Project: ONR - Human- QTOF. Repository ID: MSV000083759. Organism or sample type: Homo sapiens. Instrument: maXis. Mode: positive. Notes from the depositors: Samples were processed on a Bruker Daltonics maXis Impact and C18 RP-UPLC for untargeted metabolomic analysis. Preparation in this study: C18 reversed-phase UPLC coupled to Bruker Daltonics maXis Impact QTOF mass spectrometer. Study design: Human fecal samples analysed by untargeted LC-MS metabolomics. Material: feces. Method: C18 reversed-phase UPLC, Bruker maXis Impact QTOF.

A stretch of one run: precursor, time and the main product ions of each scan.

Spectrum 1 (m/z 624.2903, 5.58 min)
393.968/2.0,
455.983/2.2,
468.209/2.8,
475.990/2.1,
477.985/4.0,
540.002/11.0,
558.012/3.3,
622.024/100.0

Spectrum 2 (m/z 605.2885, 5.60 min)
148.074/17.4,
166.085/51.1,
167.087/9.8,
168.101/26.1,
229.131/13.6,
271.142/23.4,
273.121/13.0,
273.156/7.9,
289.152/86.3,
290.155/13.9,
291.166/10.2,
293.184/9.3,
301.152/6.8,
468.209/11.7,
479.177/100.0,
480.182/38.2,
481.186/9.8,
603.326/12.7

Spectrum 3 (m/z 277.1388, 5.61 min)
93.067/5.0,
110.070/4.2,
163.060/5.2,
173.047/8.3,
183.037/5.7,
192.072/4.4,
201.045/100.0,
202.058/4.8,
219.056/31.5,
277.137/39.3

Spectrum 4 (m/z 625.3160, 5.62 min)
393.967/3.0,
455.985/2.8,
468.208/2.4,
475.990/3.0,
477.985/4.8,
482.225/2.5,
540.002/12.7,
541.005/2.6,
558.012/4.0,
622.024/100.0,
623.026/27.1

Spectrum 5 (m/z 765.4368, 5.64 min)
301.152/100.0,
302.156/20.0,
303.167/25.5,
320.182/20.6,
332.183/56.7,
333.186/14.3,
348.177/68.0,
349.181/15.5,
350.194/19.4,
455.250/31.1,
456.253/12.0,
473.260/18.1,
475.276/8.9,
495.245/20.3,
620.331/13.5,
622.346/21.9,
623.350/10.2,
638.338/11.8

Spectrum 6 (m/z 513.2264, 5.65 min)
139.035/13.2,
173.132/21.8,
191.139/12.0,
273.144/10.9,
331.184/17.7,
333.168/22.1,
333.201/10.5,
334.167/11.0,
391.205/29.3,
392.210/10.1,
393.187/45.5,
394.191/11.9,
451.226/44.3,
452.229/15.2,
453.207/66.6,
454.211/17.1,
511.248/68.6,
513.226/100.0

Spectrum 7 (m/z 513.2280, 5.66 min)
93.069/10.4,
109.063/11.1,
131.085/11.8,
139.035/10.9,
145.099/11.1,
173.130/23.7,
331.184/16.6,
333.164/25.8,
333.193/11.5,
391.205/38.8,
392.211/12.8,
393.186/41.5,
394.189/11.0,
451.226/47.3,
453.205/65.4,
454.209/19.2,
511.245/55.9,
513.228/100.0

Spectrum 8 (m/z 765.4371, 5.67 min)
301.152/100.0,
302.156/19.0,
303.167/28.4,
320.185/5.7,
332.183/42.2,
333.186/8.5,
348.177/25.7,
349.183/5.9,
350.193/12.5,
455.250/16.0,
456.252/6.5,
473.259/7.5,
495.247/13.9,
496.247/5.8,
620.328/7.8,
622.345/16.6,
623.344/6.3,
638.338/7.8

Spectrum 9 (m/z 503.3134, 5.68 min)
119.084/2.4,
135.081/3.1,
135.116/2.3,
145.100/2.5,
147.115/4.3,
159.116/3.0,
173.129/2.4,
180.099/2.9,
187.147/3.3,
201.162/2.9,
213.161/2.4,
349.181/3.3,
423.320/3.7,
440.225/2.4,
500.251/2.8,
501.208/2.7,
501.294/7.5,
503.315/100.0

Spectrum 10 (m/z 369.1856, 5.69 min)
91.054/40.9,
107.085/56.7,
109.099/86.3,
123.078/33.4,
126.088/31.0,
133.102/44.7,
135.114/73.0,
145.101/39.0,
147.117/43.0,
157.096/45.7,
165.127/34.8,
173.131/53.7,
307.176/41.4,
309.162/86.3,
355.185/31.0,
355.258/56.1,
367.207/100.0,
367.259/36.6

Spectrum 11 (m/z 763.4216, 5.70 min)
301.152/100.0,
302.155/18.4,
303.167/17.5,
320.183/7.5,
332.183/38.5,
333.187/7.8,
348.178/26.6,
350.194/7.9,
455.250/21.4,
473.261/6.8,
495.244/31.5,
496.247/11.6,
511.241/15.7,
620.327/10.9,
622.341/18.4,
623.351/8.1,
636.323/12.8,
638.337/10.4

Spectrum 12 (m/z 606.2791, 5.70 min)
126.089/7.9,
166.086/7.3,
180.100/9.4,
287.135/7.8,
299.135/10.7,
301.151/100.0,
302.155/19.4,
303.165/7.6,
305.146/10.1,
329.147/9.0,
330.154/23.2,
464.214/12.2,
468.210/15.6,
481.193/59.8,
482.197/17.9,
589.293/7.6,
603.323/9.4,
606.276/92.6

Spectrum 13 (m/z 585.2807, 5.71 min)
155.069/3.7,
180.100/2.5,
299.137/7.4,
300.139/2.4,
301.153/3.6,
325.194/2.9,
345.204/4.3,
405.221/4.1,
463.255/2.9,
465.240/8.8,
523.240/3.0,
523.281/3.1,
525.261/11.9,
526.263/4.1,
558.011/2.7,
582.310/3.0,
583.289/100.0,
585.284/33.1

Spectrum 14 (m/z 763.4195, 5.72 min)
301.152/100.0,
302.155/23.3,
303.167/34.1,
332.182/50.0,
348.178/43.1,
455.249/27.2,
495.245/99.3,
496.249/31.1,
511.240/35.5,
512.244/13.9,
513.254/16.0,
620.325/25.6,
621.332/13.6,
622.342/40.5,
623.347/14.9,
636.322/21.2,
638.336/24.7,
763.422/15.3

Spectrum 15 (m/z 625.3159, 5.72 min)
331.951/2.0,
343.161/3.3,
393.967/3.2,
455.985/2.5,
464.214/2.4,
475.991/2.9,
477.985/5.0,
540.001/13.8,
541.006/2.0,
558.011/4.5,
622.023/100.0,
623.026/26.5

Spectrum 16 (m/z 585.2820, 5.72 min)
93.069/3.0,
147.047/3.1,
155.068/6.6,
297.126/3.4,
299.137/12.5,
345.202/4.7,
405.223/8.2,
464.214/3.4,
465.240/10.8,
466.247/3.7,
523.252/3.5,
523.282/5.1,
524.276/3.0,
525.261/15.7,
526.265/5.0,
582.329/3.0,
583.289/100.0,
585.285/45.7

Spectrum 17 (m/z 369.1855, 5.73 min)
86.005/21.7,
105.069/29.7,
107.085/31.1,
119.085/16.4,
131.086/17.7,
132.010/100.0,
201.079/22.9,
219.091/22.6,
237.099/23.7,
249.144/27.9,
264.175/36.4,
307.184/24.3,
309.166/81.2,
310.178/61.5,
324.195/48.9,
329.193/24.3,
367.208/32.3,
369.184/65.9

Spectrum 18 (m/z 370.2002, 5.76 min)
81.070/12.5,
86.005/14.5,
93.070/29.0,
119.083/12.8,
131.013/12.3,
132.011/100.0,
133.100/12.8,
149.132/19.7,
195.119/13.1,
237.098/16.5,
249.142/13.4,
264.177/34.8,
309.162/32.7,
310.180/66.8,
311.181/17.5,
324.196/44.2,
325.200/12.2,
370.200/26.3

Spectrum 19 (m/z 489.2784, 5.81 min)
73.065/35.4,
81.069/14.1,
109.100/13.4,
131.105/47.9,
139.013/18.9,
147.115/15.6,
173.130/19.0,
229.082/50.8,
261.130/25.1,
349.115/23.9,
367.119/26.8,
385.131/60.6,
403.141/54.5,
421.152/31.8,
472.339/100.0,
473.341/31.9,
487.268/27.4,
487.299/28.4

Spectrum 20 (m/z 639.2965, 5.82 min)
301.152/100.0,
302.155/22.1,
303.130/9.1,
328.140/11.2,
329.145/18.5,
345.142/9.9,
371.156/7.4,
401.168/8.3,
413.167/12.2,
429.161/72.5,
430.165/24.4,
431.176/51.9,
432.179/11.7,
516.230/31.4,
517.232/9.5,
637.280/23.5,
637.392/10.9,
639.295/36.0

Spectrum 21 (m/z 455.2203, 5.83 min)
91.052/14.7,
93.069/15.4,
119.084/16.0,
133.100/67.9,
135.116/22.0,
175.146/19.8,
273.144/17.4,
275.159/23.2,
333.163/39.1,
333.200/28.0,
335.179/51.8,
393.186/62.7,
393.219/47.4,
395.200/93.5,
396.202/24.0,
453.209/35.6,
453.239/42.7,
455.221/100.0

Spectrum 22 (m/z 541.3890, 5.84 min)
117.090/85.4,
119.084/19.1,
145.099/19.1,
159.115/18.4,
173.132/17.4,
175.131/36.7,
219.171/50.7,
301.157/19.0,
359.215/20.6,
361.196/32.2,
419.237/23.4,
421.218/37.1,
479.260/52.2,
481.241/79.1,
482.236/35.6,
539.108/37.8,
539.277/100.0,
539.372/21.8

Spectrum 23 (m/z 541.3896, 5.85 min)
117.090/50.9,
133.100/15.3,
135.116/15.4,
145.099/16.6,
159.117/22.4,
175.132/27.3,
201.162/14.2,
219.173/37.2,
220.177/13.8,
301.173/23.2,
361.196/26.9,
419.235/23.1,
421.216/60.6,
479.260/37.5,
481.236/100.0,
482.238/31.2,
539.110/16.0,
539.279/45.1

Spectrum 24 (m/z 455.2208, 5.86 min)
105.069/20.7,
133.100/100.0,
173.130/17.7,
191.142/17.3,
213.123/16.9,
273.143/33.2,
275.160/20.1,
333.164/64.8,
333.198/34.6,
334.167/14.7,
335.178/44.3,
393.184/98.8,
394.184/16.6,
395.201/65.6,
396.204/17.1,
453.204/67.1,
453.237/35.8,
455.220/75.5

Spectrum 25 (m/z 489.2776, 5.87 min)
73.064/29.0,
109.100/11.0,
126.088/10.4,
128.068/11.7,
131.105/44.5,
139.016/11.4,
145.099/9.7,
147.115/14.0,
161.129/12.2,
173.132/14.5,
203.142/9.7,
215.125/23.9,
229.080/28.5,
301.154/12.7,
472.337/100.0,
473.341/29.3,
486.283/9.9,
487.299/46.5

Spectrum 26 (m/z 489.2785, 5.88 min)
73.064/51.8,
119.085/20.4,
128.070/14.8,
131.105/45.4,
139.012/13.2,
145.101/12.3,
147.115/13.8,
159.116/30.2,
166.086/13.5,
180.100/21.5,
199.142/13.1,
215.124/36.7,
229.081/42.1,
303.179/12.6,
472.337/100.0,
473.344/33.3,
487.255/16.9,
487.296/47.8

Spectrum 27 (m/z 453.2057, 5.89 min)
131.084/19.9,
133.100/90.7,
147.116/19.3,
173.130/23.6,
191.142/21.7,
273.140/23.0,
275.159/19.5,
331.183/20.8,
333.163/43.7,
333.201/33.7,
335.180/49.5,
391.207/33.2,
393.184/100.0,
393.219/50.5,
394.188/23.5,
395.200/73.3,
451.227/36.2,
453.204/57.8

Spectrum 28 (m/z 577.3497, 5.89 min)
121.100/2.1,
126.088/3.5,
133.083/1.8,
166.085/1.7,
215.126/6.1,
259.150/1.8,
301.152/2.7,
303.165/2.3,
495.251/1.9,
505.330/30.3,
506.331/11.7,
507.337/2.7,
521.264/3.5,
561.343/2.9,
574.301/1.9,
574.363/2.2,
575.341/7.1,
577.350/100.0

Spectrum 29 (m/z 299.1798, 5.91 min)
81.069/3.0,
83.086/2.7,
95.085/5.4,
105.068/3.3,
107.081/2.9,
110.058/2.7,
119.086/3.4,
121.099/2.2,
131.070/9.3,
135.113/2.2,
136.071/4.1,
154.070/2.7,
166.084/18.5,
167.089/3.0,
175.064/2.2,
180.100/16.6,
271.120/2.9,
299.181/100.0

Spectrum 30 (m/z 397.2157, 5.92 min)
95.084/16.9,
107.087/9.7,
109.099/21.1,
121.100/9.7,
145.100/11.4,
149.132/18.0,
155.068/23.6,
173.126/9.9,
177.159/12.1,
277.178/32.9,
335.145/14.2,
335.213/23.5,
337.157/9.9,
337.195/100.0,
338.198/14.4,
395.166/20.9,
395.233/24.6,
397.218/70.7

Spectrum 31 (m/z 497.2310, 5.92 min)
101.060/9.8,
119.085/10.8,
133.098/11.1,
145.100/73.1,
161.130/15.1,
203.141/24.7,
257.149/24.0,
317.171/22.5,
375.211/9.9,
377.192/44.5,
378.193/10.1,
379.204/12.9,
435.233/14.6,
437.210/89.5,
438.214/22.5,
495.251/29.9,
495.301/12.1,
497.231/100.0

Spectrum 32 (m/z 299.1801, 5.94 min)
83.084/5.0,
91.053/3.8,
93.068/3.2,
107.071/3.2,
108.077/2.9,
109.100/5.8,
110.060/5.6,
125.082/5.1,
126.088/3.3,
131.072/17.3,
133.099/2.9,
138.093/4.0,
154.073/7.9,
164.068/5.9,
166.085/21.6,
180.100/19.2,
271.141/2.9,
299.180/100.0

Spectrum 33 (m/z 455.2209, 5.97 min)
93.069/9.8,
119.084/14.1,
121.100/9.2,
133.099/11.5,
135.115/12.8,
167.066/11.2,
175.147/36.1,
193.156/9.8,
253.099/15.2,
275.159/26.6,
333.198/23.1,
335.179/68.9,
336.182/15.9,
393.220/37.9,
395.200/92.4,
396.202/17.6,
453.240/38.9,
455.221/100.0

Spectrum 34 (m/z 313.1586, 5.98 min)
81.069/6.7,
105.068/6.2,
107.083/5.3,
109.100/4.7,
111.043/4.9,
133.097/5.6,
135.116/6.5,
138.090/4.3,
145.102/4.4,
149.056/6.4,
180.102/12.0,
199.144/4.5,
209.115/18.9,
229.068/4.4,
237.104/7.2,
313.158/100.0

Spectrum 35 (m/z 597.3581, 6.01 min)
126.089/3.4,
180.100/100.0,
181.104/11.8,
303.166/16.4,
305.183/5.4,
359.179/4.4,
417.222/3.5,
419.201/8.0,
470.255/3.7,
477.241/3.8,
479.220/15.6,
480.225/3.5,
537.258/6.9,
538.267/3.7,
539.239/27.8,
540.243/8.4,
595.268/5.5,
595.300/5.0

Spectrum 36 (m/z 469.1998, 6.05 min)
105.069/17.4,
119.084/21.8,
145.098/8.8,
147.115/100.0,
148.119/12.5,
171.135/27.4,
187.147/12.2,
227.139/8.2,
287.159/10.5,
289.138/10.0,
347.179/22.3,
349.158/23.4,
407.199/38.8,
408.204/9.7,
409.178/49.8,
410.182/12.2,
467.219/36.9,
469.200/42.6

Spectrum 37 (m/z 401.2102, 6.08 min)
117.068/0.9,
147.081/1.0,
217.098/0.7,
257.096/0.8,
275.108/31.6,
276.110/3.8,
343.205/12.1,
344.209/2.1,
345.165/1.3,
399.153/1.0,
401.210/100.0

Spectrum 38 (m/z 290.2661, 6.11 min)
88.075/16.9,
100.990/2.7,
118.085/7.0,
145.015/4.6,
161.063/6.0,
163.026/4.8,
171.135/11.4,
189.041/4.9,
205.088/3.0,
207.051/5.4,
227.102/3.9,
233.068/7.5,
242.245/100.0,
243.249/15.8,
272.253/3.2,
277.093/4.8,
288.286/5.8,
290.266/40.4

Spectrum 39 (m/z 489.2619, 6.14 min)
95.086/0.6,
100.074/1.6,
161.129/0.6,
305.157/0.9,
319.133/0.7,
345.149/1.4,
363.159/10.8,
364.162/1.7,
431.258/15.9,
432.259/4.1,
433.263/0.6,
456.343/2.5,
457.348/0.6,
474.349/0.5,
487.279/2.2,
489.261/100.0

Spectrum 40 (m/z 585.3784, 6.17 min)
89.058/3.7,
133.083/3.1,
155.068/3.4,
171.136/100.0,
172.139/12.8,
229.156/3.9,
283.165/2.0,
343.183/3.0,
403.209/3.0,
463.228/6.2,
523.246/9.3,
524.250/4.4,
583.269/19.0

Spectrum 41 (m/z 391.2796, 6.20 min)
107.084/9.5,
133.099/10.1,
145.099/60.3,
147.115/16.1,
149.131/23.0,
159.115/14.8,
161.131/11.5,
199.146/23.7,
201.161/18.4,
213.161/18.8,
215.177/21.8,
227.177/12.1,
309.254/100.0,
310.258/22.9,
319.238/10.1,
337.249/22.3,
355.259/48.9,
356.263/12.5

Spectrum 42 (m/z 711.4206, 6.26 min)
411.247/24.8,
412.251/5.6,
413.262/100.0,
414.266/29.7,
415.273/5.4,
431.272/3.0,
653.308/3.9,
709.388/3.9

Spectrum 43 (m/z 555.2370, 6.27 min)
117.069/10.0,
131.084/21.1,
145.101/15.5,
173.131/100.0,
174.134/13.0,
231.171/11.7,
313.175/9.8,
373.197/17.6,
375.175/20.9,
433.215/28.1,
435.195/34.6,
436.199/9.9,
493.236/54.2,
494.239/14.7,
495.216/71.9,
496.219/22.8,
553.256/71.8,
555.237/87.9

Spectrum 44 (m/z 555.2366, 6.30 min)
131.084/13.4,
145.100/13.7,
173.131/77.4,
174.134/13.0,
213.162/11.8,
231.172/21.4,
313.175/17.0,
373.194/27.3,
375.176/10.6,
433.215/49.1,
434.218/10.7,
435.197/21.2,
493.236/74.9,
494.239/22.9,
495.217/41.9,
496.218/11.3,
553.257/100.0,
555.238/42.9

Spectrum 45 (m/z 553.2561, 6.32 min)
131.084/14.0,
145.100/13.8,
157.100/11.6,
159.115/10.2,
173.131/71.8,
213.162/12.6,
231.172/19.3,
253.154/9.1,
313.175/19.0,
373.194/26.4,
433.216/56.8,
434.219/15.6,
435.194/17.8,
493.236/81.7,
494.239/28.1,
495.215/35.3,
496.218/9.0,
553.255/100.0

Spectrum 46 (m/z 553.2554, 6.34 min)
131.083/13.3,
145.100/12.8,
159.115/12.3,
171.115/10.3,
173.131/62.5,
174.134/11.4,
213.161/13.8,
231.173/15.4,
233.151/11.0,
313.174/19.7,
373.195/28.4,
433.216/54.4,
434.218/11.6,
435.196/14.3,
493.236/81.6,
494.239/24.9,
495.217/30.8,
553.256/100.0

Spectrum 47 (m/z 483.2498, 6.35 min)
105.069/16.8,
121.100/16.2,
133.099/17.0,
147.114/16.7,
159.115/17.2,
161.130/66.3,
201.160/22.8,
301.173/36.7,
303.189/22.6,
361.195/96.4,
362.198/21.3,
363.208/65.1,
421.215/100.0,
422.218/24.3,
423.231/86.6,
424.235/26.7,
481.236/64.9,
483.251/97.4

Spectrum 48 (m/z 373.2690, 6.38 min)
95.085/3.9,
105.070/3.9,
119.086/4.6,
133.100/5.1,
145.100/3.3,
147.114/5.3,
159.114/3.7,
161.130/5.8,
171.116/4.7,
185.128/3.2,
199.146/8.1,
211.201/5.3,
227.177/6.5,
268.260/100.0,
269.264/20.7,
337.246/6.8,
355.261/14.8,
356.262/5.3

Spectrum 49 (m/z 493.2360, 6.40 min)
119.085/9.6,
131.084/7.9,
133.100/10.5,
147.115/12.9,
159.115/8.0,
173.130/13.1,
195.002/6.9,
213.160/6.9,
253.153/10.1,
313.176/38.2,
314.176/8.1,
373.194/52.3,
374.199/10.3,
375.212/10.2,
433.215/94.3,
434.219/22.8,
435.228/17.9,
493.235/100.0

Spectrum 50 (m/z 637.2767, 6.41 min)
171.116/7.2,
199.144/5.5,
255.171/25.6,
337.175/9.0,
343.130/8.3,
357.143/8.2,
397.194/9.3,
457.214/16.0,
459.236/8.4,
517.235/29.2,
518.242/6.5,
519.253/12.9,
577.256/59.3,
578.259/15.1,
579.269/18.9,
580.274/5.9,
635.387/9.6,
637.278/100.0

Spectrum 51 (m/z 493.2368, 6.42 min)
107.085/10.6,
119.083/9.1,
121.099/9.5,
131.085/8.1,
133.100/9.1,
147.115/15.9,
173.131/20.4,
195.001/9.0,
231.172/8.1,
253.154/15.4,
313.174/36.2,
373.196/55.6,
374.199/13.6,
375.210/18.2,
433.216/100.0,
434.219/24.0,
435.231/29.9,
493.237/100.0

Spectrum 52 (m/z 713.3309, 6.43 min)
357.144/41.6,
358.151/8.6,
411.196/18.3,
412.200/7.9,
473.247/9.5,
533.267/9.1,
533.361/41.2,
534.362/14.3,
591.304/9.3,
593.292/15.5,
615.366/40.4,
616.368/13.5,
651.330/13.9,
653.307/31.7,
654.313/12.8,
710.342/15.6,
711.345/51.0,
713.330/100.0

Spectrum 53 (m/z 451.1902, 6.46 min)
81.069/7.6,
93.069/7.2,
107.085/31.1,
121.101/12.8,
149.131/100.0,
150.135/13.2,
351.126/15.6,
367.179/7.6,
369.137/8.0,
387.151/13.7,
391.205/8.7,
405.158/36.0,
406.163/8.2,
421.129/11.9,
423.170/33.4,
426.136/11.0,
444.147/9.3,
449.280/8.7

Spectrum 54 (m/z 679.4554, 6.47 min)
199.145/0.8,
357.143/0.7,
677.421/0.9,
679.455/100.0

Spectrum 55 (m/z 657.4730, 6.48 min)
99.079/10.1,
115.074/14.0,
117.090/100.0,
118.093/12.4,
133.085/10.4,
175.132/46.8,
233.173/26.6,
273.219/8.0,
415.245/11.2,
475.265/15.9,
535.284/21.8,
536.286/11.0,
594.258/8.5,
595.308/49.7,
596.305/13.4,
654.270/17.1,
654.357/9.2,
655.324/85.2

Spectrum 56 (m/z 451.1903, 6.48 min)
95.084/15.7,
107.084/31.6,
121.101/23.4,
149.131/97.9,
150.135/16.8,
311.257/14.1,
331.185/17.4,
351.128/21.9,
369.137/42.0,
387.152/35.3,
391.206/23.9,
403.125/16.0,
405.160/100.0,
406.160/34.9,
421.127/22.5,
423.173/66.7,
426.132/17.0,
444.149/15.5

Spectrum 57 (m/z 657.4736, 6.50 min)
59.050/8.4,
115.075/19.6,
117.090/100.0,
118.093/8.9,
133.083/8.5,
157.122/8.0,
175.131/57.2,
233.173/16.5,
357.148/11.7,
415.244/10.8,
475.266/13.0,
535.281/20.8,
536.286/7.7,
595.301/46.8,
596.310/10.0,
654.280/18.8,
654.349/12.5,
655.324/75.4

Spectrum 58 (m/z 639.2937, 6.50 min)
131.084/6.8,
143.084/7.1,
157.100/7.0,
199.147/42.2,
200.153/9.0,
257.188/18.2,
259.168/14.5,
399.213/10.5,
459.231/16.3,
461.212/10.0,
519.250/36.5,
520.257/7.9,
521.232/20.7,
579.273/59.2,
580.277/18.1,
581.251/44.0,
582.257/11.9,
639.293/100.0

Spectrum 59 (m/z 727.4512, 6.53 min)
415.278/100.0,
416.282/29.0,
417.285/3.6,
433.289/13.7,
434.291/3.6,
725.328/3.5

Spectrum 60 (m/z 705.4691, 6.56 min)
161.131/3.1,
175.147/3.3,
195.136/5.4,
215.178/5.7,
221.152/4.6,
243.208/3.2,
247.167/4.9,
261.183/3.5,
275.199/3.4,
321.255/4.0,
337.250/7.0,
339.265/8.1,
355.260/15.8,
356.264/4.5,
357.276/100.0,
358.279/28.7,
359.283/3.2,
373.270/5.9

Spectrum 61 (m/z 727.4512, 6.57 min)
337.102/2.1,
413.263/37.6,
414.266/9.8,
415.278/100.0,
416.282/28.5,
417.284/3.6,
433.288/12.8,
434.291/3.2,
664.296/2.2,
665.308/2.2,
703.295/2.3,
724.317/3.7,
725.328/6.3

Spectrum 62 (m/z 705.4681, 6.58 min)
147.115/5.2,
163.147/4.8,
175.146/4.8,
195.136/5.9,
215.177/6.6,
221.151/5.2,
247.166/6.2,
261.181/4.2,
319.239/4.3,
337.250/26.8,
338.253/7.2,
339.265/8.9,
355.260/65.3,
356.263/16.0,
357.275/100.0,
358.279/28.9,
373.271/23.2,
374.273/6.0

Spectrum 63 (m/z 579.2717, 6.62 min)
119.085/6.6,
145.099/7.0,
173.130/8.8,
199.146/8.5,
279.169/6.6,
339.189/20.6,
399.212/27.2,
400.213/6.8,
401.226/13.0,
459.233/39.7,
460.238/12.4,
461.244/21.2,
519.252/66.0,
520.254/24.9,
521.264/30.2,
523.260/6.6,
577.386/47.4,
579.271/100.0

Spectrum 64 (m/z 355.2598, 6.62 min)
91.053/100.0,
105.069/76.4,
107.084/21.1,
119.083/15.3,
133.100/31.5,
135.116/15.4,
137.094/16.6,
145.100/22.9,
159.008/20.2,
171.009/39.0,
175.149/24.9,
185.024/19.4,
199.041/21.6,
215.177/14.9,
313.181/44.8,
319.238/24.0,
331.188/38.0,
355.259/16.6

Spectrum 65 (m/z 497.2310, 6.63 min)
105.069/7.7,
107.085/4.6,
119.084/20.8,
133.099/16.7,
147.115/8.8,
175.146/100.0,
176.149/17.5,
257.149/4.5,
315.190/4.9,
317.169/17.1,
375.209/8.8,
377.190/35.0,
378.193/9.1,
435.231/13.9,
437.210/69.5,
438.214/17.6,
495.252/12.8,
497.231/61.0

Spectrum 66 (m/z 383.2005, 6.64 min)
79.052/7.7,
107.085/11.0,
125.093/31.7,
127.074/8.3,
133.100/8.4,
149.129/9.9,
155.067/8.9,
185.113/20.7,
203.137/10.0,
207.097/20.9,
261.181/8.4,
263.159/16.6,
267.120/7.3,
321.199/7.1,
323.179/56.3,
324.184/12.5,
381.221/14.0,
383.201/100.0

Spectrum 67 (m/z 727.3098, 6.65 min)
225.162/23.7,
283.203/12.8,
285.182/15.3,
545.267/7.6,
547.245/7.6,
605.287/15.7,
606.286/5.3,
607.267/18.9,
608.269/7.6,
665.310/33.2,
666.312/17.5,
667.289/43.0,
668.292/17.9,
685.280/11.7,
703.291/11.6,
721.301/5.2,
725.328/80.9,
727.309/100.0

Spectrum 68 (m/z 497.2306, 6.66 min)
91.053/4.3,
95.084/3.5,
105.069/8.5,
107.085/4.2,
119.084/20.9,
133.099/17.5,
147.116/8.7,
175.146/100.0,
176.149/17.7,
257.148/4.8,
317.170/17.1,
377.190/31.7,
378.193/7.1,
435.231/4.6,
437.210/66.0,
438.214/16.4,
495.251/3.6,
497.231/57.1

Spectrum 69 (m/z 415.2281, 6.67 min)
91.054/12.7,
93.068/6.4,
95.084/8.2,
105.069/18.5,
107.084/10.1,
109.099/5.2,
119.084/44.1,
120.088/6.1,
121.099/5.2,
131.084/4.4,
133.100/39.4,
134.104/3.9,
146.106/5.3,
147.115/18.2,
175.147/76.5,
176.150/11.0,
397.304/8.5,
415.226/100.0

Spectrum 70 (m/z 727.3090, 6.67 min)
225.161/14.5,
283.202/14.8,
285.182/13.1,
485.246/7.0,
545.265/12.0,
547.249/6.8,
605.288/18.2,
606.294/6.9,
607.267/15.2,
665.308/44.5,
666.312/13.5,
667.291/30.8,
668.291/12.4,
685.283/13.7,
686.280/6.1,
703.294/12.1,
725.329/100.0,
727.309/67.2

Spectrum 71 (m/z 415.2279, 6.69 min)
81.069/4.8,
91.053/9.9,
93.069/7.1,
95.084/9.0,
105.069/21.0,
107.084/8.8,
109.099/4.1,
117.067/4.0,
119.084/43.3,
133.100/35.0,
145.100/5.0,
146.107/4.5,
147.114/14.4,
175.146/53.6,
176.149/11.1,
412.317/6.5,
413.317/3.9,
415.226/100.0

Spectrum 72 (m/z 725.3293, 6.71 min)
225.161/12.5,
283.203/14.0,
285.181/12.2,
485.245/6.9,
545.264/10.7,
605.288/20.2,
606.293/7.0,
607.268/15.4,
665.306/45.9,
666.310/15.2,
667.289/30.8,
668.289/8.6,
685.279/17.9,
686.288/6.4,
703.292/20.8,
704.294/6.2,
723.444/10.8,
725.329/100.0

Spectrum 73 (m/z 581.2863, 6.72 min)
133.100/8.9,
145.099/14.0,
159.114/12.8,
201.161/26.1,
261.182/9.8,
341.206/15.8,
343.186/14.9,
401.225/37.6,
402.229/8.7,
403.205/20.3,
461.246/46.9,
462.249/17.5,
463.225/27.3,
521.266/70.6,
522.269/24.4,
523.246/52.7,
524.250/12.6,
581.287/100.0

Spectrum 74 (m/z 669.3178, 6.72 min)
159.115/2.0,
357.143/100.0,
358.146/22.6,
359.142/4.9,
375.153/3.6,
427.244/2.2,
487.263/3.1,
547.277/4.3,
549.292/2.5,
606.291/3.3,
607.300/9.9,
608.307/2.4,
609.313/4.1,
666.310/6.7,
666.408/2.1,
667.321/25.3
